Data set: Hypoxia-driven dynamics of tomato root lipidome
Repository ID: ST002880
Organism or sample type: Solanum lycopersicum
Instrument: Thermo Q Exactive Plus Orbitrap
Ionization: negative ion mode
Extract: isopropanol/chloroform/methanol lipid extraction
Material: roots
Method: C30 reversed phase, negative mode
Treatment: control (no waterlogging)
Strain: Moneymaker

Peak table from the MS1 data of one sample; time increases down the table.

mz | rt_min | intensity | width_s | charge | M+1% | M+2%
117.918 | 25.80 | 2.1e5 | 15 | - | - | -
256.906 | 25.80 | 1.3e5 | 11 | - | - | -
200.858 | 25.82 | 5.3e5 | 56 | - | - | -
113.925 | 25.82 | 3.2e5 | 8 | - | - | -
142.928 | 25.82 | 3.0e5 | 30 | - | - | -
112.980 | 25.82 | 2.0e5 | 13 | - | - | -
239.059 | 25.84 | 9.0e4 | 5 | - | - | -
313.079 | 25.84 | 7.1e4 | 4 | - | - | -
149.936 | 25.88 | 4.8e5 | 147 | - | - | -
174.955 | 25.88 | 2.8e5 | 428 | - | - | -
146.922 | 25.88 | 1.5e5 | 41 | - | - | -
183.897 | 25.88 | 7.3e4 | 10 | - | - | -
156.894 | 25.88 | 6.5e4 | 35 | - | - | -
271.016 | 25.89 | 5.7e5 | 12 | 1 | 7 | -
197.962 | 25.89 | 4.6e5 | 10 | - | - | -
224.880 | 25.89 | 1.7e5 | 16 | - | - | -
342.855 | 25.89 | 1.2e5 | 12 | - | - | -
188.887 | 25.89 | 1.1e5 | 10 | - | - | -
235.085 | 25.89 | 1.0e5 | 296 | 1 | 11 | -
187.888 | 25.89 | 9.0e4 | 17 | - | - | -
163.839 | 25.89 | 7.9e4 | 7 | - | - | -
146.965 | 25.89 | 7.8e4 | 10 | - | - | -
165.836 | 25.89 | 6.6e4 | 6 | - | - | -
192.890 | 25.89 | 6.4e4 | 10 | - | - | -
261.914 | 25.91 | 2.2e5 | 23 | - | - | -
260.916 | 25.91 | 1.2e5 | 93 | - | - | -
341.857 | 25.91 | 1.0e5 | 11 | - | - | -
236.083 | 25.91 | 1.0e5 | 102 | - | - | -
303.898 | 25.91 | 8.5e4 | 11 | 1 | 19 | -
190.859 | 25.91 | 7.9e4 | 12 | - | - | -
243.953 | 25.93 | 1.2e5 | 12 | - | - | -
160.892 | 25.93 | 7.9e4 | 19 | - | - | -
113.925 | 25.94 | 3.5e5 | 15 | - | - | -
134.921 | 25.94 | 7.8e4 | 25 | - | - | -
294.950 | 25.96 | 4.4e5 | 11 | 1 | 16 | -
280.898 | 25.96 | 4.0e5 | 9 | 1 | 14 | -
340.940 | 25.96 | 8.2e4 | 12 | 1 | 27 | -
138.018 | 25.98 | 1.5e5 | 102 | - | - | -
117.924 | 25.98 | 7.3e4 | 83 | - | - | -
119.106 | 26.00 | 6.9e4 | 84 | - | - | -
913.714 | 26.02 | 2.2e5 | 6 | 1 | 54 | 28
112.980 | 26.03 | 2.3e5 | 8 | - | - | -
150.888 | 26.03 | 7.8e4 | 30 | - | - | -
131.070 | 26.03 | 7.0e4 | 493 | - | - | -
160.973 | 26.04 | 2.8e5 | 237 | - | - | -
117.918 | 26.04 | 2.1e5 | 8 | - | - | -
901.714 | 26.04 | 8.3e4 | 5 | 1 | 44 | 24
158.967 | 26.04 | 6.3e4 | 30 | - | - | -
113.023 | 26.06 | 2.3e5 | 6 | - | - | -
112.946 | 26.08 | 1.7e5 | 10 | - | - | -
131.914 | 26.08 | 1.4e5 | 30 | - | - | -
158.990 | 26.08 | 1.1e5 | 27 | - | - | -
206.850 | 26.10 | 1.1e5 | 39 | - | - | -
239.059 | 26.10 | 7.6e4 | 4 | - | - | -
208.848 | 26.12 | 8.3e4 | 33 | - | - | -
113.925 | 26.14 | 2.9e5 | 5 | - | - | -
211.850 | 26.15 | 6.2e4 | 24 | - | - | -
131.914 | 26.17 | 1.5e5 | 19 | - | - | -
133.922 | 26.18 | 3.0e5 | 5 | - | - | -
114.933 | 26.18 | 2.5e5 | 83 | - | - | -
117.918 | 26.18 | 2.0e5 | 13 | - | - | -
214.851 | 26.18 | 6.4e4 | 37 | - | - | -
100.924 | 26.20 | 1.9e5 | 78 | 1 | 13 | -
112.946 | 26.20 | 1.6e5 | 5 | - | - | -
113.024 | 26.20 | 1.6e5 | 6 | - | - | -
927.730 | 26.21 | 2.4e5 | 8 | 1 | 66 | 22
333.856 | 26.21 | 1.6e5 | 44 | - | - | -
112.945 | 26.22 | 2.1e5 | 8 | - | - | -
134.920 | 26.25 | 7.1e4 | 4 | - | - | -
695.635 | 26.25 | 6.3e4 | 6 | 1 | 46 | -
112.980 | 26.26 | 2.3e5 | 16 | - | - | -
113.024 | 26.27 | 1.9e5 | 4 | - | - | -
915.730 | 26.32 | 2.1e5 | 5 | 1 | 77 | 25
112.946 | 26.33 | 2.1e5 | 8 | - | - | -
158.990 | 26.33 | 1.2e5 | 20 | - | - | -
239.059 | 26.34 | 6.3e4 | 5 | - | - | -
113.023 | 26.36 | 2.5e5 | 21 | - | - | -
117.918 | 26.38 | 2.4e5 | 20 | - | - | -
112.980 | 26.38 | 2.4e5 | 16 | - | - | -
336.856 | 26.38 | 2.2e5 | 44 | - | - | -
334.855 | 26.38 | 1.6e5 | 44 | - | - | -
338.858 | 26.38 | 1.1e5 | 33 | - | - | -
113.925 | 26.40 | 3.2e5 | 16 | - | - | -
133.922 | 26.40 | 3.2e5 | 104 | - | - | -
101.932 | 26.40 | 2.1e5 | 282 | - | - | -
274.896 | 26.40 | 1.5e5 | 18 | - | - | -
335.856 | 26.40 | 1.4e5 | 33 | - | - | -
130.928 | 26.40 | 1.3e5 | 37 | - | - | -
199.850 | 26.40 | 8.6e4 | 44 | - | - | -
332.855 | 26.40 | 8.6e4 | 48 | - | - | -
112.980 | 26.42 | 2.4e5 | 17 | - | - | -
927.730 | 26.48 | 2.2e5 | 5 | 1 | 54 | 16
295.950 | 26.48 | 6.2e4 | 12 | - | - | -
112.946 | 26.50 | 1.3e5 | 9 | - | - | -
160.892 | 26.50 | 7.5e4 | 11 | - | - | -
113.023 | 26.53 | 1.9e5 | 7 | - | - | -
317.006 | 26.53 | 1.1e5 | 19 | - | - | -
188.887 | 26.53 | 8.7e4 | 11 | - | - | -
280.898 | 26.55 | 5.0e5 | 12 | 1 | 12 | 3
294.950 | 26.55 | 4.9e5 | 12 | - | - | -
222.878 | 26.55 | 3.8e5 | 12 | - | - | -
220.877 | 26.55 | 2.8e5 | 11 | - | - | -
216.879 | 26.55 | 2.6e5 | 11 | - | - | -
219.878 | 26.55 | 2.5e5 | 11 | - | - | -
221.878 | 26.55 | 2.0e5 | 11 | - | - | -
239.059 | 26.55 | 1.7e5 | 5 | - | - | -
243.953 | 26.55 | 1.5e5 | 13 | - | - | -
218.877 | 26.55 | 1.4e5 | 12 | - | - | -
190.888 | 26.55 | 1.4e5 | 12 | - | - | -
313.079 | 26.55 | 1.3e5 | 6 | - | - | -
146.965 | 26.55 | 1.1e5 | 11 | - | - | -
163.839 | 26.55 | 1.1e5 | 9 | - | - | -
190.859 | 26.55 | 1.0e5 | 11 | - | - | -
165.836 | 26.55 | 9.2e4 | 10 | - | - | -
154.973 | 26.55 | 9.0e4 | 10 | - | - | -
288.865 | 26.55 | 8.6e4 | 20 | - | - | -
184.889 | 26.55 | 8.5e4 | 13 | - | - | -
241.856 | 26.55 | 8.0e4 | 12 | - | - | -
170.832 | 26.55 | 7.9e4 | 11 | - | - | -
159.893 | 26.55 | 6.9e4 | 15 | - | - | -
192.856 | 26.55 | 6.5e4 | 11 | - | - | -
113.925 | 26.58 | 3.2e5 | 15 | - | - | -
165.040 | 26.58 | 6.9e4 | 5 | - | - | -
113.023 | 26.60 | 2.1e5 | 5 | - | - | -
112.981 | 26.62 | 1.9e5 | 14 | - | - | -
104.640 | 26.63 | 6.5e4 | 4 | - | - | -
683.635 | 26.64 | 3.1e5 | 5 | 1 | 48 | 14
112.945 | 26.64 | 2.0e5 | 8 | - | - | -
915.730 | 26.67 | 3.8e5 | 5 | 1 | 64 | 18
158.990 | 26.72 | 9.3e4 | 10 | - | - | -
150.888 | 26.72 | 9.2e4 | 10 | - | - | -
112.980 | 26.74 | 2.4e5 | 13 | - | - | -
112.981 | 26.74 | 2.2e5 | 9 | - | - | -
330.857 | 26.74 | 1.3e5 | 26 | - | - | -
256.906 | 26.74 | 1.2e5 | 12 | - | - | -
338.858 | 26.74 | 1.1e5 | 24 | - | - | -
132.899 | 26.74 | 7.2e4 | 6 | - | - | -
929.745 | 26.76 | 1.1e5 | 6 | 1 | 79 | -
239.059 | 26.76 | 7.9e4 | 5 | - | - | -
313.079 | 26.76 | 7.7e4 | 5 | - | - | -
280.898 | 26.80 | 3.8e5 | 8 | 1 | 15 | -
956.764 | 26.86 | 6.6e4 | 6 | - | - | -
112.980 | 26.88 | 2.4e5 | 12 | - | - | -
433.369 | 26.88 | 6.6e4 | 13 | - | - | -
113.022 | 26.91 | 1.3e5 | 5 | - | - | -
929.746 | 26.92 | 1.7e5 | 6 | 1 | 65 | 27
274.896 | 26.92 | 1.4e5 | 14 | - | - | -
239.059 | 26.92 | 7.7e4 | 4 | - | - | -
335.856 | 26.94 | 1.2e5 | 8 | - | - | -
113.925 | 26.95 | 3.0e5 | 19 | - | - | -
334.855 | 26.95 | 1.8e5 | 28 | - | - | -
332.855 | 26.95 | 9.4e4 | 23 | - | - | -
336.856 | 26.97 | 2.6e5 | 25 | - | - | -
113.023 | 26.98 | 2.6e5 | 14 | - | - | -
112.946 | 26.98 | 1.7e5 | 6 | - | - | -
146.922 | 27.04 | 1.1e5 | 61 | - | - | -
146.965 | 27.04 | 1.0e5 | 11 | - | - | -
195.024 | 27.04 | 8.0e4 | 6 | - | - | -
929.745 | 27.07 | 2.7e5 | 5 | 1 | 62 | 22
224.880 | 27.07 | 1.4e5 | 13 | - | - | -
221.878 | 27.07 | 1.2e5 | 14 | - | - | -
154.973 | 27.07 | 1.2e5 | 7 | - | - | -
170.832 | 27.07 | 9.5e4 | 11 | - | - | -
165.836 | 27.07 | 8.0e4 | 8 | - | - | -
188.887 | 27.07 | 7.1e4 | 12 | - | - | -
163.839 | 27.07 | 6.3e4 | 8 | - | - | -
239.059 | 27.09 | 1.0e5 | 6 | - | - | -
313.079 | 27.09 | 7.3e4 | 7 | - | - | -
112.945 | 27.15 | 2.0e5 | 6 | - | - | -
103.039 | 27.16 | 1.7e5 | 203 | - | - | -
158.990 | 27.16 | 1.1e5 | 35 | - | - | -
112.980 | 27.19 | 2.3e5 | 31 | - | - | -
955.761 | 27.24 | 4.9e5 | 6 | 1 | 75 | 24
313.079 | 27.24 | 6.5e4 | 5 | - | - | -
112.945 | 27.25 | 1.9e5 | 14 | - | - | -
243.953 | 27.28 | 1.7e5 | 9 | - | - | -
280.898 | 27.30 | 4.4e5 | 21 | 1 | 15 | -
149.936 | 27.30 | 2.9e5 | 84 | - | - | -
943.761 | 27.30 | 1.6e5 | 6 | - | - | -
241.856 | 27.30 | 1.2e5 | 14 | - | - | -
243.853 | 27.30 | 7.6e4 | 9 | - | - | -
348.886 | 27.30 | 7.3e4 | 7 | - | - | -
295.950 | 27.30 | 7.3e4 | 21 | - | - | -
278.904 | 27.30 | 6.6e4 | 6 | - | - | -
711.666 | 27.32 | 4.4e5 | 6 | 1 | 57 | 10
134.921 | 27.32 | 6.6e4 | 14 | - | - | -
112.980 | 27.39 | 2.0e5 | 19 | - | - | -
943.761 | 27.42 | 4.6e5 | 4 | 1 | 68 | 22
113.022 | 27.44 | 2.3e5 | 15 | - | - | -
158.990 | 27.44 | 8.8e4 | 4 | - | - | -
957.776 | 27.47 | 3.8e5 | 6 | 1 | 60 | 22
969.777 | 27.58 | 5.0e5 | 5 | 1 | 72 | 24
112.946 | 27.60 | 2.2e5 | 10 | - | - | -
113.925 | 27.63 | 2.8e5 | 30 | - | - | -
983.792 | 27.70 | 2.4e5 | 9 | 1 | 73 | 24
165.836 | 27.70 | 8.6e4 | 8 | - | - | -
971.792 | 27.78 | 4.7e5 | 8 | 1 | 65 | 29
158.990 | 27.80 | 9.3e4 | 123 | - | - | -
112.945 | 27.82 | 2.0e5 | 12 | - | - | -
113.023 | 27.86 | 2.4e5 | 10 | - | - | -
739.698 | 27.88 | 3.5e5 | 5 | 1 | 49 | 14
112.980 | 27.88 | 2.3e5 | 40 | - | - | -
983.792 | 27.88 | 1.3e5 | 5 | - | - | -
142.928 | 27.90 | 2.9e5 | 63 | - | - | -
117.918 | 27.90 | 2.0e5 | 174 | - | - | -
130.928 | 27.90 | 1.5e5 | 123 | - | - | -
134.920 | 27.92 | 7.8e4 | 18 | - | - | -
113.925 | 27.95 | 3.0e5 | 21 | - | - | -
102.930 | 27.95 | 7.6e4 | 40 | - | - | -
302.954 | 27.97 | 8.5e4 | 88 | - | - | -
997.808 | 28.00 | 1.1e5 | 6 | 1 | 68 | -
112.980 | 28.07 | 2.1e5 | 35 | - | - | -
985.808 | 28.07 | 9.1e4 | 9 | 1 | 86 | 24
113.023 | 28.10 | 2.4e5 | 18 | - | - | -
753.713 | 28.12 | 3.4e5 | 7 | 1 | 63 | 13
160.892 | 28.19 | 8.4e4 | 65 | - | - | -
114.933 | 28.22 | 2.8e5 | 221 | - | - | -
154.973 | 28.22 | 2.0e5 | 112 | - | - | -
234.924 | 28.22 | 1.9e5 | 87 | - | - | -
281.898 | 28.22 | 1.2e5 | 30 | - | - | -
226.963 | 28.22 | 1.0e5 | 115 | - | - | -
172.829 | 28.22 | 9.4e4 | 84 | - | - | -
278.904 | 28.22 | 6.5e4 | 51 | - | - | -
213.910 | 28.25 | 4.7e5 | 134 | - | - | -
180.972 | 28.25 | 4.5e5 | 11 | - | - | -
220.877 | 28.25 | 3.1e5 | 63 | - | - | -
133.922 | 28.25 | 2.7e5 | 127 | 1 | 12 | -
210.916 | 28.25 | 2.6e5 | 134 | - | - | -
170.832 | 28.25 | 1.9e5 | 15 | - | - | -
221.878 | 28.25 | 1.7e5 | 55 | - | - | -
293.049 | 28.25 | 1.4e5 | 10 | - | - | -
195.024 | 28.25 | 1.3e5 | 112 | - | - | -
188.887 | 28.25 | 1.0e5 | 11 | - | - | -
187.888 | 28.25 | 1.0e5 | 17 | - | - | -
184.889 | 28.25 | 9.5e4 | 39 | - | - | -
264.934 | 28.25 | 8.6e4 | 21 | - | - | -
292.956 | 28.25 | 8.0e4 | 17 | - | - | -
251.885 | 28.25 | 7.3e4 | 27 | - | - | -
329.902 | 28.25 | 6.4e4 | 69 | - | - | -
317.006 | 28.27 | 2.7e5 | 129 | - | - | -
243.953 | 28.27 | 2.6e5 | 73 | - | - | -
214.909 | 28.30 | 1.5e5 | 123 | - | - | -
767.729 | 28.38 | 8.7e4 | 6 | - | - | -
134.921 | 28.38 | 7.7e4 | 24 | - | - | -
171.065 | 28.41 | 6.6e4 | 414 | - | - | -
296.893 | 28.43 | 8.4e4 | 75 | - | - | -
340.940 | 28.49 | 8.7e4 | 43 | - | - | -
113.925 | 28.52 | 2.9e5 | 112 | - | - | -
246.852 | 28.52 | 8.9e4 | 140 | - | - | -
118.923 | 28.54 | 3.5e5 | 162 | - | - | -
113.023 | 28.54 | 2.4e5 | 21 | - | - | -
250.847 | 28.54 | 6.6e4 | 140 | - | - | -
190.859 | 28.67 | 2.6e5 | 93 | - | - | -
146.965 | 28.67 | 2.5e5 | 20 | - | - | -
163.839 | 28.67 | 2.2e5 | 17 | - | - | -
165.836 | 28.67 | 2.1e5 | 20 | - | - | -
243.853 | 28.67 | 2.0e5 | 122 | - | - | -
144.027 | 28.67 | 1.1e5 | 17 | - | - | -
129.974 | 28.67 | 8.3e4 | 16 | - | - | -
112.945 | 28.70 | 2.1e5 | 26 | - | - | -
167.833 | 28.70 | 6.9e4 | 25 | - | - | -
236.921 | 28.70 | 6.5e4 | 72 | - | - | -
138.018 | 28.78 | 1.9e5 | 682 | - | - | -
268.876 | 28.78 | 1.2e5 | 126 | - | - | -
241.856 | 28.80 | 3.3e5 | 117 | - | - | -
192.856 | 28.80 | 1.4e5 | 107 | - | - | -
168.835 | 28.80 | 1.2e5 | 79 | - | - | -
113.022 | 28.91 | 2.1e5 | 9 | - | - | -
270.870 | 28.91 | 6.6e4 | 73 | - | - | -
217.878 | 28.93 | 6.4e4 | 160 | - | - | -
112.980 | 28.95 | 2.2e5 | 59 | - | - | -
196.878 | 28.95 | 6.7e4 | 157 | - | - | -
348.886 | 28.98 | 1.7e5 | 108 | - | - | -
321.870 | 28.98 | 9.6e4 | 151 | - | - | -
228.905 | 29.01 | 4.8e5 | 223 | - | - | -
113.023 | 29.01 | 2.5e5 | 8 | - | - | -
112.981 | 29.01 | 2.3e5 | 46 | - | - | -
397.889 | 29.01 | 1.0e5 | 132 | - | - | -
229.905 | 29.01 | 6.7e4 | 43 | - | - | -
103.039 | 29.13 | 1.9e5 | 37 | - | - | -
319.873 | 29.16 | 3.1e5 | 139 | - | - | -
112.981 | 29.16 | 1.6e5 | 14 | - | - | -
127.039 | 29.16 | 6.5e4 | 461 | - | - | -
248.849 | 29.18 | 1.3e5 | 130 | - | - | -
455.848 | 29.18 | 8.9e4 | 61 | - | - | -
113.023 | 29.23 | 2.4e5 | 14 | - | - | -
333.856 | 29.29 | 1.7e5 | 172 | - | - | -
121.028 | 29.29 | 1.6e5 | 261 | - | - | -
113.022 | 29.29 | 1.1e5 | 14 | - | - | -
332.855 | 29.31 | 1.0e5 | 169 | - | - | -
112.980 | 29.57 | 2.2e5 | 20 | - | - | -
113.024 | 29.65 | 1.7e5 | 7 | - | - | -
112.980 | 29.69 | 2.0e5 | 42 | - | - | -
113.022 | 29.74 | 2.0e5 | 10 | - | - | -
150.888 | 29.81 | 1.1e5 | 92 | - | - | -
113.023 | 29.88 | 2.1e5 | 13 | - | - | -
433.369 | 30.04 | 6.4e4 | 163 | - | - | -
113.023 | 30.16 | 2.2e5 | 19 | - | - | -
112.980 | 30.19 | 2.2e5 | 24 | - | - | -
208.848 | 30.24 | 4.5e5 | 161 | - | - | -
112.944 | 30.24 | 1.4e5 | 17 | - | - | -
176.858 | 30.30 | 9.4e4 | 133 | - | - | -
112.980 | 30.35 | 2.4e5 | 33 | - | - | -
162.019 | 30.35 | 1.1e5 | 794 | - | - | -
153.868 | 30.35 | 6.3e4 | 76 | - | - | -
211.850 | 30.37 | 3.5e5 | 140 | - | - | -
216.848 | 30.37 | 1.3e5 | 113 | - | - | -
214.846 | 30.40 | 3.2e5 | 127 | - | - | -
177.859 | 30.40 | 1.3e5 | 146 | - | - | -
206.850 | 30.43 | 5.6e5 | 156 | - | - | -
227.981 | 30.43 | 2.4e5 | 647 | - | - | -
299.919 | 30.43 | 2.2e5 | 226 | - | - | -
181.837 | 30.43 | 1.0e5 | 79 | - | - | -
211.846 | 30.43 | 1.0e5 | 51 | - | - | -
179.859 | 30.43 | 8.0e4 | 82 | - | - | -
180.859 | 30.46 | 1.9e5 | 139 | - | - | -
213.847 | 30.46 | 1.5e5 | 117 | - | - | -
113.023 | 30.51 | 2.4e5 | 14 | - | - | -
182.861 | 30.51 | 9.2e4 | 109 | - | - | -
165.018 | 30.51 | 8.6e4 | 179 | - | - | -
215.009 | 30.51 | 7.7e4 | 810 | - | - | -
182.856 | 30.51 | 6.6e4 | 139 | - | - | -
214.851 | 30.54 | 3.6e5 | 148 | - | - | -
112.946 | 30.56 | 2.2e5 | 35 | - | - | -
112.980 | 30.56 | 2.0e5 | 14 | - | - | -
175.980 | 30.58 | 8.1e4 | 240 | - | - | -
178.858 | 30.63 | 1.4e5 | 109 | - | - | -
137.023 | 30.63 | 1.1e5 | 779 | - | - | -
179.840 | 30.63 | 1.0e5 | 82 | - | - | -
113.024 | 30.72 | 2.2e5 | 14 | - | - | -
174.860 | 30.72 | 1.3e5 | 152 | - | - | -
292.868 | 30.76 | 1.9e5 | 518 | 1 | 10 | -
139.006 | 30.76 | 7.2e4 | 557 | - | - | -
112.945 | 30.79 | 2.0e5 | 20 | - | - | -
201.801 | 30.82 | 1.3e5 | 91 | - | - | -
112.945 | 30.94 | 1.9e5 | 11 | - | - | -
193.815 | 30.96 | 6.6e4 | 75 | - | - | -
112.980 | 30.98 | 2.6e5 | 52 | - | - | -
103.039 | 31.00 | 1.9e5 | 132 | - | - | -
319.817 | 31.02 | 1.2e5 | 132 | 1 | 17 | 86
119.106 | 31.02 | 1.1e5 | 454 | - | - | -
113.023 | 31.05 | 2.4e5 | 5 | - | - | -
285.032 | 31.07 | 6.9e4 | 483 | - | - | -
367.907 | 31.12 | 8.7e4 | 234 | - | - | -
113.023 | 31.23 | 2.4e5 | 3 | - | - | -
232.986 | 31.27 | 1.3e5 | 263 | - | - | -
284.867 | 31.29 | 3.1e5 | 599 | - | - | -
112.945 | 31.36 | 2.1e5 | 20 | - | - | -
170.943 | 31.36 | 9.8e4 | 553 | - | - | -
112.981 | 31.40 | 2.0e5 | 8 | - | - | -
150.888 | 31.40 | 7.7e4 | 27 | - | - | -
113.023 | 31.42 | 2.3e5 | 6 | - | - | -
273.827 | 31.44 | 1.3e5 | 160 | - | - | -
275.824 | 31.45 | 1.3e5 | 138 | - | - | -
112.980 | 31.54 | 2.4e5 | 32 | - | - | -
112.946 | 31.54 | 2.2e5 | 13 | - | - | -
113.023 | 31.58 | 2.4e5 | 8 | - | - | -
290.866 | 31.68 | 5.0e5 | 583 | - | - | -
288.865 | 31.68 | 3.3e5 | 592 | - | - | -
287.866 | 31.68 | 3.1e5 | 608 | - | - | -
289.866 | 31.68 | 2.1e5 | 560 | - | - | -
286.865 | 31.68 | 1.9e5 | 458 | - | - | -
101.932 | 31.68 | 1.1e5 | 404 | - | - | -
258.876 | 31.68 | 6.7e4 | 325 | - | - | -
439.821 | 31.68 | 6.3e4 | 58 | - | - | -
113.022 | 31.70 | 2.6e5 | 11 | - | - | -
112.980 | 31.72 | 2.4e5 | 29 | - | - | -
112.945 | 31.72 | 2.1e5 | 11 | - | - | -
527.874 | 31.72 | 9.4e4 | 412 | - | - | -
150.888 | 31.72 | 7.6e4 | 17 | - | - | -
112.946 | 31.84 | 2.3e5 | 28 | - | - | -
113.023 | 31.96 | 2.3e5 | 5 | - | - | -
150.888 | 31.96 | 8.1e4 | 22 | - | - | -
112.980 | 32.11 | 2.6e5 | 26 | - | - | -
103.039 | 32.15 | 1.9e5 | 67 | - | - | -
113.023 | 32.30 | 2.9e5 | 24 | - | - | -
113.024 | 32.35 | 1.5e5 | 6 | - | - | -
112.946 | 32.39 | 2.1e5 | 6 | - | - | -
112.981 | 32.42 | 2.2e5 | 7 | - | - | -
194.082 | 32.49 | 1.8e5 | 762 | - | - | -
150.888 | 32.49 | 8.5e4 | 81 | - | - | -
188.887 | 32.51 | 6.4e4 | 76 | - | - | -
112.980 | 32.53 | 2.6e5 | 17 | - | - | -
113.023 | 32.58 | 2.7e5 | 10 | - | - | -
112.980 | 32.58 | 2.4e5 | 16 | - | - | -
112.981 | 32.58 | 2.2e5 | 11 | - | - | -
134.893 | 32.68 | 5.7e5 | 16 | - | - | -
112.945 | 32.68 | 2.3e5 | 8 | - | - | -
113.022 | 32.71 | 1.9e5 | 8 | - | - | -
112.946 | 32.75 | 1.9e5 | 4 | - | - | -
112.980 | 32.78 | 2.8e5 | 22 | - | - | -
113.023 | 32.79 | 2.6e5 | 4 | - | - | -
112.945 | 32.83 | 2.2e5 | 6 | - | - | -
134.893 | 32.88 | 5.6e5 | 8 | - | - | -
112.946 | 32.88 | 2.4e5 | 10 | - | - | -
112.981 | 32.97 | 2.3e5 | 6 | - | - | -
368.961 | 33.00 | 6.7e4 | 314 | - | - | -
300.068 | 33.05 | 1.2e5 | 481 | - | - | -
113.023 | 33.08 | 2.7e5 | 11 | - | - | -
134.894 | 33.11 | 5.5e5 | 7 | - | - | -
